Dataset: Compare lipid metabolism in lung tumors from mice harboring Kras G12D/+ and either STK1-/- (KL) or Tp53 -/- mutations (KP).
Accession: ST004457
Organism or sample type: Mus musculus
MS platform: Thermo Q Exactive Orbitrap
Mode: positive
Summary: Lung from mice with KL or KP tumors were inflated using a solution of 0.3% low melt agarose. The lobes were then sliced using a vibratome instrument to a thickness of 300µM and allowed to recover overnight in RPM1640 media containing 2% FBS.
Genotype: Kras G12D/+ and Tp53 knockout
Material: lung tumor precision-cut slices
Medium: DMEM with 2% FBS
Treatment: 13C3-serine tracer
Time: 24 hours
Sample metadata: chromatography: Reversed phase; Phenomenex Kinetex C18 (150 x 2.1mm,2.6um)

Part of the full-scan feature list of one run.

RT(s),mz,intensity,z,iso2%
702,679.545,7.4e5,-,-
702,716.558,5.9e6,1,-
702,1525.114,3.5e6,-,-
702,908.621,2.7e6,1,-
702,1428.043,2.0e6,-,-
702,892.599,1.5e6,-,-
702,1462.138,8.3e5,-,-
703,1435.121,4.9e6,-,-
703,795.573,3.3e6,1,-
703,1472.065,3.1e6,1,-
703,746.511,2.2e6,-,-
703,1545.092,1.3e6,-,-
704,857.588,2.0e6,-,-
704,699.514,1.6e6,-,-
704,770.509,2.2e6,-,-
704,1429.046,1.7e6,1,77
705,771.571,3.4e6,-,-
705,723.025,2.4e6,-,-
705,1109.816,1.7e6,2,-
705,858.589,9.2e5,-,-
705,1396.036,8.9e5,-,-
706,856.583,3.4e6,-,-
706,742.271,2.1e6,-,-
706,747.513,1.2e6,-,-
706,724.004,1.1e6,-,-
706,743.298,9.7e5,-,-
706,923.780,1.0e6,-,-
706,1481.060,1.0e6,-,-
707,843.583,3.2e6,-,-
707,833.782,2.6e6,-,-
707,702.586,2.4e6,1,49
707,835.788,1.5e6,-,-
707,886.821,1.3e6,-,-
707,751.527,1.2e6,-,-
707,771.512,8.1e5,-,-
707,822.600,4.1e6,1,-
707,827.761,3.0e6,1,92
707,831.775,2.3e6,1,-
707,762.600,2.2e6,-,-
707,935.825,1.3e6,-,-
